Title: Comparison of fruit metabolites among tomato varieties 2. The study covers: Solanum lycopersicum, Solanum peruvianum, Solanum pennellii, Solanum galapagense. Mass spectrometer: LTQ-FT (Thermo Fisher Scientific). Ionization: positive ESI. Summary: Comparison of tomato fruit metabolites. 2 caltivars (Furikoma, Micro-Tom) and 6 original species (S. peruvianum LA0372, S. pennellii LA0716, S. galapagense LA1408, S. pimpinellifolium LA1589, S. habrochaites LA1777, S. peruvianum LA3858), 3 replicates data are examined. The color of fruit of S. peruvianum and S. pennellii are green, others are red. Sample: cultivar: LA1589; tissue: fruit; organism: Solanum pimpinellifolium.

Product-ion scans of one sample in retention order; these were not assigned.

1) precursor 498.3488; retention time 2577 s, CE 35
FAINT, 0-5%: 478.451
MODERATE, 5-20%: 185.202, 186.115
INTENSE, 20-100%: 184.108, 480.298

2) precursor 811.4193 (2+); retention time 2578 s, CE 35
MODERATE, 5-20%: 666.507, 723.015, 728.171, 736.358, 788.324, 788.979, 793.609, 1066.506, 1164.674, 1165.559, 1166.527, 1222.488
INTENSE, 20-100%: 680.396, 737.037

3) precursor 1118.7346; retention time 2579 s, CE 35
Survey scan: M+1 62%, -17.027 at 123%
INTENSE, 20-100%: 419.440, 531.484, 648.981, 704.318, 779.991, 827.388, 955.523, 957.019, 1091.542, 1100.881

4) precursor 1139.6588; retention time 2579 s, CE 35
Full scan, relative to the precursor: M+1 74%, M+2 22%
FAINT, 0-5%: 914.439, 1010.573, 1053.558, 1082.573, 1111.656, 1122.575
INTENSE, 20-100%: 1081.574, 1121.592

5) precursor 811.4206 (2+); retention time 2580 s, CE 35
FAINT, 0-5%: 1065.460
MODERATE, 5-20%: 666.191, 722.812, 727.844, 736.318, 788.491, 794.021, 1066.463, 1164.533, 1165.485, 1166.460, 1222.492
INTENSE, 20-100%: 680.367, 736.959

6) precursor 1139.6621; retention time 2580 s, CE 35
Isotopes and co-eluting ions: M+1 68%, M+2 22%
FAINT, 0-5%: 914.492, 1010.513, 1053.473, 1082.577, 1111.657, 1122.712
INTENSE, 20-100%: 1081.551, 1121.588

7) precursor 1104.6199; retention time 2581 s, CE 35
MODERATE, 5-20%: 487.330, 620.744
INTENSE, 20-100%: 486.291, 488.093, 609.466, 665.262, 666.380, 667.303, 668.446, 894.313, 1045.468, 1076.407, 1077.370, 1086.589

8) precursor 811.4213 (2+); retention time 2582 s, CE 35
MODERATE, 5-20%: 666.214, 679.790, 722.770, 723.569, 736.348, 793.673, 1066.445, 1164.480, 1165.478, 1166.494, 1222.583
INTENSE, 20-100%: 680.508, 737.045, 788.529

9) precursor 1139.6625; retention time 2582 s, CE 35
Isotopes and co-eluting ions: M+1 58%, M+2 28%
FAINT, 0-5%: 914.572, 1010.437, 1053.537, 1082.577, 1111.588, 1122.538
INTENSE, 20-100%: 1081.522, 1121.569

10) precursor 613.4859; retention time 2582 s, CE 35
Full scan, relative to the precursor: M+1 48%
MODERATE, 5-20%: 335.292, 337.313, 475.352, 489.399, 517.433, 529.434, 543.371, 557.528, 577.502
INTENSE, 20-100%: 448.092, 503.421, 521.384, 539.510, 595.400

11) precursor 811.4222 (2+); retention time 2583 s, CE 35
MODERATE, 5-20%: 666.181, 666.974, 679.809, 722.802, 788.305, 788.957, 793.647, 1066.464, 1164.573, 1165.524, 1166.498, 1222.471
INTENSE, 20-100%: 680.471, 736.962

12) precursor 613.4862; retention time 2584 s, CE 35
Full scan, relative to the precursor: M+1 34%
MODERATE, 5-20%: 333.383, 335.413, 337.398, 401.303, 475.348, 489.471, 503.402, 543.370, 557.466, 577.573
INTENSE, 20-100%: 448.261, 521.479, 539.395, 595.453

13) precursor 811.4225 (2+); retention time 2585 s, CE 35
FAINT, 0-5%: 727.842
MODERATE, 5-20%: 666.537, 681.017, 723.054, 793.718, 1066.486, 1164.590, 1165.517, 1166.608, 1222.590
INTENSE, 20-100%: 680.237, 736.851, 737.546, 788.469

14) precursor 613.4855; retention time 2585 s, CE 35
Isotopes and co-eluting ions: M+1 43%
MODERATE, 5-20%: 335.321, 337.154, 447.538, 489.309, 503.417, 515.457, 529.360, 543.462, 557.499, 577.527
INTENSE, 20-100%: 448.273, 521.442, 539.434, 595.540

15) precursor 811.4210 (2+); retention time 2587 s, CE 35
MODERATE, 5-20%: 665.943, 666.563, 680.984, 722.951, 793.566, 1066.464, 1164.503, 1165.583, 1166.598, 1222.546
INTENSE, 20-100%: 680.267, 736.799, 737.534, 788.498

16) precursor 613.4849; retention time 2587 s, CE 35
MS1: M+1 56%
MODERATE, 5-20%: 333.388, 335.359, 337.201, 475.409, 489.371, 501.377, 543.490, 557.432, 577.385
INTENSE, 20-100%: 448.086, 503.445, 521.538, 539.525, 595.434

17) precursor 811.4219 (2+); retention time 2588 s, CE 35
MODERATE, 5-20%: 666.185, 681.001, 723.056, 728.189, 794.130, 1066.487, 1164.470, 1165.516, 1166.478, 1222.538
INTENSE, 20-100%: 680.228, 736.777, 737.465, 788.533

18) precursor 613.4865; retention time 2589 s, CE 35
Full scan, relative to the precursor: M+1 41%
MODERATE, 5-20%: 317.368, 335.345, 337.226, 341.322, 489.220, 517.418, 529.387, 543.385, 557.349
INTENSE, 20-100%: 448.147, 503.367, 521.466, 539.488, 595.446

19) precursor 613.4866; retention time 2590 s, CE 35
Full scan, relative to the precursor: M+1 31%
MODERATE, 5-20%: 335.303, 337.331, 355.357, 448.275, 489.483, 517.376, 529.465, 543.370, 557.401, 577.513
INTENSE, 20-100%: 503.478, 521.475, 539.404, 595.396

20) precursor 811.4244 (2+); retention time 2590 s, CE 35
FAINT, 0-5%: 1065.597
MODERATE, 5-20%: 666.295, 680.995, 722.888, 737.936, 788.463, 793.626, 1066.553, 1164.451, 1165.528, 1166.568, 1222.536
INTENSE, 20-100%: 680.240, 736.918

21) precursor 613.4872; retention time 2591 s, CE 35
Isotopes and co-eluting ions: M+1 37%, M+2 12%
MODERATE, 5-20%: 299.339, 335.393, 337.376, 475.470, 489.312, 517.493, 529.559, 543.345, 557.467
INTENSE, 20-100%: 448.224, 503.358, 521.453, 539.414, 595.444

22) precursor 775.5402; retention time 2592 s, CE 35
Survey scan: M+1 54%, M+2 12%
MODERATE, 5-20%: 533.652, 575.579, 590.211, 595.253, 615.713, 637.662, 655.556, 657.463, 685.748, 688.009, 756.818
INTENSE, 20-100%: 613.503, 739.294, 757.447

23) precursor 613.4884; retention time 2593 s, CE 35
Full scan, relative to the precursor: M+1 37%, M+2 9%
MODERATE, 5-20%: 333.214, 335.314, 337.337, 447.692, 448.309, 489.250, 517.482, 543.442, 557.420, 577.505
INTENSE, 20-100%: 503.404, 521.392, 539.431, 595.460

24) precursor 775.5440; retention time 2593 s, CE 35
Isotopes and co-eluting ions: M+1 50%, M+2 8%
MODERATE, 5-20%: 251.134, 453.966, 513.325, 543.159, 611.539, 615.249, 647.348, 675.513, 695.826, 721.448, 739.396
INTENSE, 20-100%: 613.540, 701.911, 757.295

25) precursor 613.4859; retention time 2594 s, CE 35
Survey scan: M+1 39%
MODERATE, 5-20%: 333.331, 335.279, 337.322, 341.340, 355.327, 448.314, 489.408, 517.403, 529.469, 557.494
INTENSE, 20-100%: 503.502, 521.475, 539.410, 595.492

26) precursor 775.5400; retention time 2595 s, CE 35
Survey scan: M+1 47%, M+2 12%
MODERATE, 5-20%: 323.362, 461.042, 531.364, 555.598, 587.382, 615.352, 625.467, 645.347, 697.312, 721.337, 742.944
INTENSE, 20-100%: 613.556, 739.476, 757.403

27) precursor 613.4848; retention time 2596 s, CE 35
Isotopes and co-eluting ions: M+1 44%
MODERATE, 5-20%: 259.275, 335.278, 337.295, 448.309, 489.346, 503.435, 515.552, 517.407, 529.420, 543.367, 557.496
INTENSE, 20-100%: 521.412, 539.485, 595.481

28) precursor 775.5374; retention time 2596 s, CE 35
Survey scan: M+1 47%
FAINT, 0-5%: 644.947, 701.930
MODERATE, 5-20%: 577.368, 594.372, 595.510, 611.262, 614.135, 631.343, 683.467, 721.213
INTENSE, 20-100%: 613.510, 739.515, 756.883, 757.514

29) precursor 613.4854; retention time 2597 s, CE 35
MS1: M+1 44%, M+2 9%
MODERATE, 5-20%: 335.211, 337.315, 448.351, 451.441, 489.395, 517.370, 529.479, 543.423, 557.409, 577.542
INTENSE, 20-100%: 503.411, 521.515, 539.443, 595.444

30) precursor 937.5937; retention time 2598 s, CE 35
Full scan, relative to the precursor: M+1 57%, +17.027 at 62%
INTENSE, 20-100%: 354.023, 425.150, 465.318, 613.597, 615.861, 627.304, 669.361, 677.282, 713.316, 760.971, 775.655, 908.672, 909.777, 919.471

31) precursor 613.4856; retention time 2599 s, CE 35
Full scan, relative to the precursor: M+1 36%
MODERATE, 5-20%: 333.312, 335.397, 337.352, 448.242, 489.368, 503.422, 517.343, 529.516, 543.336, 557.393, 577.469
INTENSE, 20-100%: 521.408, 539.502, 595.415

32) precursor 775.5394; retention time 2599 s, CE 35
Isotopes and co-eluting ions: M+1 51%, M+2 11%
FAINT, 0-5%: 554.408, 577.414, 615.538, 617.056, 647.685, 685.225
MODERATE, 5-20%: 551.179, 645.315, 663.369, 679.180, 721.393
INTENSE, 20-100%: 613.472, 739.489, 757.421

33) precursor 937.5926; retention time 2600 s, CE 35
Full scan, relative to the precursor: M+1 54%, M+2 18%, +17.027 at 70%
INTENSE, 20-100%: 333.349, 353.190, 397.122, 516.118, 627.357, 677.680, 713.438, 781.361, 790.352, 802.447, 803.358, 855.232, 898.971, 904.644

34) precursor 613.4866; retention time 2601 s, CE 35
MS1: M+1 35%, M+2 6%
MODERATE, 5-20%: 333.276, 335.344, 337.335, 448.244, 475.532, 489.366, 503.368, 517.408, 529.391, 543.376, 557.633
INTENSE, 20-100%: 521.398, 539.486, 595.411

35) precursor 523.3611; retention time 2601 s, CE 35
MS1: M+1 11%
MODERATE, 5-20%: 185.152, 504.486
INTENSE, 20-100%: 184.102, 505.382

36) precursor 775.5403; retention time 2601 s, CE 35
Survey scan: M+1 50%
MODERATE, 5-20%: 367.410, 388.447, 495.358, 595.531, 631.391, 634.569, 675.526, 701.831, 703.634, 756.830
INTENSE, 20-100%: 613.412, 721.504, 739.457, 757.454

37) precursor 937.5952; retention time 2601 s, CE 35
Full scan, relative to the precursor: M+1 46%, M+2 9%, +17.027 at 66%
MODERATE, 5-20%: 454.687, 572.244, 631.672, 633.389, 836.716, 909.385, 910.245
INTENSE, 20-100%: 627.194, 677.413, 713.382, 775.410, 797.969, 855.580, 901.099

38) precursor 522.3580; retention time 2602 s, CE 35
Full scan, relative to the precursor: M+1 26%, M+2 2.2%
INTENSE, 20-100%: 184.063, 504.329

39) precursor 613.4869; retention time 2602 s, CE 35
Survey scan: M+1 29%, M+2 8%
MODERATE, 5-20%: 335.385, 337.340, 448.159, 475.350, 489.407, 517.399, 529.512, 543.458, 557.343, 577.420
INTENSE, 20-100%: 503.508, 521.496, 539.494, 595.445

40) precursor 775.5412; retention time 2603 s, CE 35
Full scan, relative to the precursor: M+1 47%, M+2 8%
FAINT, 0-5%: 399.254, 427.245, 593.463, 611.567, 733.039, 758.366
MODERATE, 5-20%: 465.368, 519.718, 551.398, 655.471, 679.394, 739.446
INTENSE, 20-100%: 613.568, 757.326

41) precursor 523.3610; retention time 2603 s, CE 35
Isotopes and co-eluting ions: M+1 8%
MODERATE, 5-20%: 185.103
INTENSE, 20-100%: 184.092, 504.495, 505.363

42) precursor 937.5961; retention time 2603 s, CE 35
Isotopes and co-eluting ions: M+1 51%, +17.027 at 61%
MODERATE, 5-20%: 465.350, 511.140, 610.395, 631.799, 657.479, 919.492
INTENSE, 20-100%: 417.209, 627.253, 659.486, 713.450, 716.342, 775.224, 866.648, 909.833

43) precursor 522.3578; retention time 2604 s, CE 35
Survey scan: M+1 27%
INTENSE, 20-100%: 184.045, 504.362

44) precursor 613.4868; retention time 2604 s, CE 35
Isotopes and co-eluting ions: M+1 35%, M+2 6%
MODERATE, 5-20%: 335.334, 337.329, 379.387, 448.263, 475.324, 489.409, 517.481, 529.353, 557.341, 577.444
INTENSE, 20-100%: 503.391, 521.438, 539.391, 595.377

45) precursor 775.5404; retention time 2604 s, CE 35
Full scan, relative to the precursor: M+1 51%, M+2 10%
MODERATE, 5-20%: 449.272, 465.277, 595.575, 631.607, 637.637, 645.227, 675.341, 685.415, 701.780, 721.511, 739.490, 758.430
INTENSE, 20-100%: 613.583, 757.300

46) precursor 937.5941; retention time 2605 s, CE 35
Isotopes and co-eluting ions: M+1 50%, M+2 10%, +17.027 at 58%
MODERATE, 5-20%: 480.326, 488.408, 593.266, 775.210, 816.109, 885.040
INTENSE, 20-100%: 328.255, 417.250, 613.253, 627.396, 628.376, 713.185, 829.660, 909.459

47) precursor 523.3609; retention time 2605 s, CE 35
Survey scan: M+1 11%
MODERATE, 5-20%: 185.168, 504.332
INTENSE, 20-100%: 184.082, 505.399

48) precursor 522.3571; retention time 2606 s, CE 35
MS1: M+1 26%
INTENSE, 20-100%: 184.091, 504.409

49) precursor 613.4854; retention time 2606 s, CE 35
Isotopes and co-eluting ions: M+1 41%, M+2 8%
MODERATE, 5-20%: 335.279, 337.324, 448.290, 475.479, 489.446, 517.417, 529.427, 543.443, 557.575, 577.470
INTENSE, 20-100%: 503.430, 521.385, 539.457, 595.409

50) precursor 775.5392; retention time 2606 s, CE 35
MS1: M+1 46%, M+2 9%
FAINT, 0-5%: 479.036, 533.610, 579.283, 611.675
MODERATE, 5-20%: 465.209, 590.529, 676.498, 701.803, 721.359, 739.422, 758.433
INTENSE, 20-100%: 551.300, 613.458, 757.445

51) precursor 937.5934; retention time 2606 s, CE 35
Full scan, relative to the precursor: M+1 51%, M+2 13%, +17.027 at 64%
INTENSE, 20-100%: 421.171, 553.545, 572.814, 584.780, 606.342, 613.359, 627.364, 677.359, 713.380, 775.566, 845.206, 856.239, 878.766, 914.241

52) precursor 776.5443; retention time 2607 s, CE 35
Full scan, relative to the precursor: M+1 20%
MODERATE, 5-20%: 548.759, 551.545, 553.465, 596.345, 611.240, 613.377, 635.227, 637.494, 701.922, 702.906, 722.293, 740.538
INTENSE, 20-100%: 614.494, 758.323

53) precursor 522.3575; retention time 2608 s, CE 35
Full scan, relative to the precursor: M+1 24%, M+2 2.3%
INTENSE, 20-100%: 184.120, 504.347

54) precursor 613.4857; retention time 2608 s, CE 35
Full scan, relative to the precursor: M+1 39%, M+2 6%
MODERATE, 5-20%: 335.248, 337.324, 383.248, 475.350, 489.428, 517.424, 529.464, 543.339, 557.408, 577.498
INTENSE, 20-100%: 503.349, 521.498, 539.392, 595.506

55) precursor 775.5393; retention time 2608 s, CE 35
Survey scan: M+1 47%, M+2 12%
MODERATE, 5-20%: 405.225, 551.329, 611.508, 639.502, 645.558, 663.397, 675.012, 701.849, 721.333, 739.451, 756.714
INTENSE, 20-100%: 465.336, 613.536, 757.404

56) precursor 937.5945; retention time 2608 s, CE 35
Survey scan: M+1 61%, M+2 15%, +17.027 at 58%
MODERATE, 5-20%: 677.539, 841.693
INTENSE, 20-100%: 449.220, 543.894, 577.251, 607.674, 627.541, 660.276, 685.383, 703.748, 713.495, 775.413, 883.293, 905.335

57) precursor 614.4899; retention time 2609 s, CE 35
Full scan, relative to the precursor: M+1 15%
FAINT, 0-5%: 476.400, 486.425, 512.395, 572.507
MODERATE, 5-20%: 336.269, 490.262, 504.423, 516.373, 530.541, 544.515, 558.320
INTENSE, 20-100%: 522.387, 540.542, 596.457

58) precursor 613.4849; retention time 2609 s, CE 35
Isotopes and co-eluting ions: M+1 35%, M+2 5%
MODERATE, 5-20%: 333.329, 335.270, 337.227, 448.261, 475.401, 489.481, 517.311, 543.511, 557.357, 577.384
INTENSE, 20-100%: 503.429, 521.491, 539.462, 595.411

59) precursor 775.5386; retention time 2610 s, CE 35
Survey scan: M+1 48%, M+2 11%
FAINT, 0-5%: 477.297, 497.356, 533.371, 557.401, 701.712, 758.404
MODERATE, 5-20%: 465.142, 551.242, 661.381, 675.425, 721.257
INTENSE, 20-100%: 613.455, 739.367, 757.469

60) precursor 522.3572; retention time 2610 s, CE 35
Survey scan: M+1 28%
FAINT, 0-5%: 503.870
INTENSE, 20-100%: 184.088, 504.482

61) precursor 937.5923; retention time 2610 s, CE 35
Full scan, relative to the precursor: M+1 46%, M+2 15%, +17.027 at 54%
MODERATE, 5-20%: 573.602
INTENSE, 20-100%: 496.683, 515.675, 613.602, 627.307, 680.327, 713.384, 721.463, 757.356, 775.611, 807.436, 875.793, 909.766, 919.295

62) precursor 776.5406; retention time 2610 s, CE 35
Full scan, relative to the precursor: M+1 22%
MODERATE, 5-20%: 452.773, 466.320, 467.079, 489.185, 635.142, 662.715, 701.676, 722.480, 759.290
INTENSE, 20-100%: 613.872, 614.523, 702.456, 740.509, 758.296

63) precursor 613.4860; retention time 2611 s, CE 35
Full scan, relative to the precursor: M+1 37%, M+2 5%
MODERATE, 5-20%: 333.356, 335.398, 337.349, 448.350, 451.483, 489.382, 517.429, 529.340, 543.521, 577.513
INTENSE, 20-100%: 503.397, 521.404, 539.447, 595.447

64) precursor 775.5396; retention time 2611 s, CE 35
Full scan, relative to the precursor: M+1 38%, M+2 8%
FAINT, 0-5%: 533.431, 595.487, 667.769, 715.547
MODERATE, 5-20%: 465.040, 551.274, 634.416, 679.414, 703.469, 721.486, 753.494
INTENSE, 20-100%: 613.523, 739.387, 757.448

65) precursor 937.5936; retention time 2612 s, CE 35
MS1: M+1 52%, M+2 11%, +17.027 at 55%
MODERATE, 5-20%: 442.895, 558.661, 715.953, 739.578
INTENSE, 20-100%: 377.366, 381.403, 406.282, 439.431, 627.394, 657.415, 677.672, 713.338, 741.157, 888.388

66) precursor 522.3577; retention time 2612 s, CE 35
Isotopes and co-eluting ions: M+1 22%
INTENSE, 20-100%: 184.033, 504.352

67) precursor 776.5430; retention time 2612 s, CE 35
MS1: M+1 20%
MODERATE, 5-20%: 480.423, 540.641, 552.347, 608.697, 612.651, 698.179, 701.661, 703.225, 749.153, 757.859
INTENSE, 20-100%: 613.895, 614.560, 740.320, 758.491

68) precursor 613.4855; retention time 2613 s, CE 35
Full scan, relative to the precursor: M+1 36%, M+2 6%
MODERATE, 5-20%: 335.345, 337.297, 369.386, 448.302, 475.429, 489.341, 529.406, 543.366, 557.471, 577.315
INTENSE, 20-100%: 503.354, 521.556, 539.345, 595.414

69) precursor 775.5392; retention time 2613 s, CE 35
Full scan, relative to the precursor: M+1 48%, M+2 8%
FAINT, 0-5%: 351.286, 385.373, 551.401, 573.305, 615.614, 635.436, 701.837
MODERATE, 5-20%: 465.257, 697.376, 703.288, 721.471, 739.441
INTENSE, 20-100%: 613.510, 757.383

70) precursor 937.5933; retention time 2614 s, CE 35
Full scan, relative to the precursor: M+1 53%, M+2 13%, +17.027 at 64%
MODERATE, 5-20%: 319.112, 613.928, 694.661
INTENSE, 20-100%: 439.177, 515.101, 605.431, 659.499, 673.458, 677.561, 696.578, 855.643, 858.476, 878.449, 910.333

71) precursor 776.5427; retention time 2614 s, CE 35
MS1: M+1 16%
MODERATE, 5-20%: 481.417, 504.014, 552.496, 635.537, 656.248, 688.183, 694.744, 702.686, 753.548
INTENSE, 20-100%: 613.693, 614.504, 722.537, 740.590, 758.321

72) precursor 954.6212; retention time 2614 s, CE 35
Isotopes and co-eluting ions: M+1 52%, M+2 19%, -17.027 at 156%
MODERATE, 5-20%: 351.384, 358.413, 436.058, 513.568, 595.551, 629.430, 630.405, 676.694, 776.485, 791.488, 938.139
INTENSE, 20-100%: 613.474, 659.349, 792.131

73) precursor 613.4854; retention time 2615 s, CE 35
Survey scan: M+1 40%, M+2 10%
MODERATE, 5-20%: 333.312, 335.353, 337.328, 448.246, 489.386, 503.399, 517.403, 529.468, 543.506, 557.443, 577.557
INTENSE, 20-100%: 521.447, 539.537, 595.422

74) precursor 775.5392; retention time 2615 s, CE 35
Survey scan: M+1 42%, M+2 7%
FAINT, 0-5%: 549.265, 679.564
MODERATE, 5-20%: 465.259, 533.352, 599.295, 611.248, 623.711, 659.152, 701.943, 703.835, 721.411
INTENSE, 20-100%: 613.413, 739.567, 757.382

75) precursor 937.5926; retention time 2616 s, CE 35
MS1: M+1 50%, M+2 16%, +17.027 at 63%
INTENSE, 20-100%: 363.771, 450.420, 465.208, 508.951, 625.433, 642.873, 730.337, 775.311, 810.361, 837.022, 863.664, 875.392, 897.585, 919.493

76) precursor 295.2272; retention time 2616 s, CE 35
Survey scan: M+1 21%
INTENSE, 20-100%: 277.159

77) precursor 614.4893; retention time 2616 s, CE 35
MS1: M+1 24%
FAINT, 0-5%: 448.315, 449.328, 544.408
MODERATE, 5-20%: 335.282, 336.271, 490.472, 521.687, 530.401, 558.456, 578.424
INTENSE, 20-100%: 504.312, 522.538, 540.501, 596.395

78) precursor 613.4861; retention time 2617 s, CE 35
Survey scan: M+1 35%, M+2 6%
MODERATE, 5-20%: 333.359, 335.340, 337.401, 475.456, 489.347, 517.459, 529.419, 543.475, 557.464, 577.433
INTENSE, 20-100%: 503.579, 521.518, 539.327, 595.411

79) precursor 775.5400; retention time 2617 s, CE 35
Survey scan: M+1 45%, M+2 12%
FAINT, 0-5%: 447.350, 491.394, 502.178, 555.205, 589.558, 631.471, 685.353
MODERATE, 5-20%: 611.529, 621.115, 655.550, 721.446
INTENSE, 20-100%: 613.518, 739.403, 757.308

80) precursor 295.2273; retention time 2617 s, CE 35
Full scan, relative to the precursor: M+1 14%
FAINT, 0-5%: 171.163
INTENSE, 20-100%: 277.173

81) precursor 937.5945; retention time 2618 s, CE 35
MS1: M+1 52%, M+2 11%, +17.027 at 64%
MODERATE, 5-20%: 633.289, 653.533, 751.875, 798.369, 909.361
INTENSE, 20-100%: 470.527, 485.933, 645.313, 655.700, 707.342, 775.454, 863.932, 908.493, 919.594

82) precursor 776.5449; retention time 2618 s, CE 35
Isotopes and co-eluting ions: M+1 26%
FAINT, 0-5%: 378.118
MODERATE, 5-20%: 553.274, 613.591, 626.758, 631.964, 635.355, 668.488, 698.415, 702.381, 704.309, 722.516, 740.525
INTENSE, 20-100%: 614.411, 758.389

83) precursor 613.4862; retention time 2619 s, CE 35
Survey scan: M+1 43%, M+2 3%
MODERATE, 5-20%: 333.285, 335.300, 337.356, 448.237, 489.457, 517.478, 529.482, 543.478, 557.446, 577.464
INTENSE, 20-100%: 503.355, 521.562, 539.508, 595.482

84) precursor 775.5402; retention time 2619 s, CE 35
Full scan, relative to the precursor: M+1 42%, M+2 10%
FAINT, 0-5%: 335.395, 444.534, 549.843, 610.409, 631.564, 657.392
MODERATE, 5-20%: 517.260, 611.561, 655.488, 701.861, 721.508
INTENSE, 20-100%: 613.481, 739.428, 757.346

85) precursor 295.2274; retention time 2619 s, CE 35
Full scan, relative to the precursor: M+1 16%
INTENSE, 20-100%: 277.135

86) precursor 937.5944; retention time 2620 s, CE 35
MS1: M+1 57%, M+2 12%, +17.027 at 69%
INTENSE, 20-100%: 365.179, 411.264, 563.053, 616.506, 675.380, 677.484, 775.520, 796.644, 800.381, 849.989, 878.199, 898.434, 918.832, 920.793

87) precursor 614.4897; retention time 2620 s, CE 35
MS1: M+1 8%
MODERATE, 5-20%: 336.304, 337.343, 476.384, 490.357, 504.447, 518.472, 521.697, 530.467, 544.240, 558.427, 578.437
INTENSE, 20-100%: 522.468, 540.332, 596.424

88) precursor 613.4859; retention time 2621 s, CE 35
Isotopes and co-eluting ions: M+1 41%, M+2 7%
MODERATE, 5-20%: 333.343, 335.272, 337.324, 448.322, 475.326, 489.284, 503.549, 529.377, 543.406, 557.431, 577.456
INTENSE, 20-100%: 521.421, 539.400, 595.505

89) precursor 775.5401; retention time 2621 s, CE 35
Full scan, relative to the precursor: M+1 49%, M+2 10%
FAINT, 0-5%: 335.411, 553.459, 557.487, 627.504, 679.313
MODERATE, 5-20%: 479.514, 521.439, 645.291, 697.150, 703.405, 721.576
INTENSE, 20-100%: 613.516, 739.524, 757.443

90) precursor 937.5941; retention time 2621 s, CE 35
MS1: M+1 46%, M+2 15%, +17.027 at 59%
MODERATE, 5-20%: 281.177, 374.222, 703.180, 796.423
INTENSE, 20-100%: 429.083, 573.269, 575.048, 613.628, 625.081, 711.300, 725.407, 775.633, 909.395, 917.107

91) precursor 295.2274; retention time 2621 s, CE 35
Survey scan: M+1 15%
FAINT, 0-5%: 171.155
INTENSE, 20-100%: 277.225
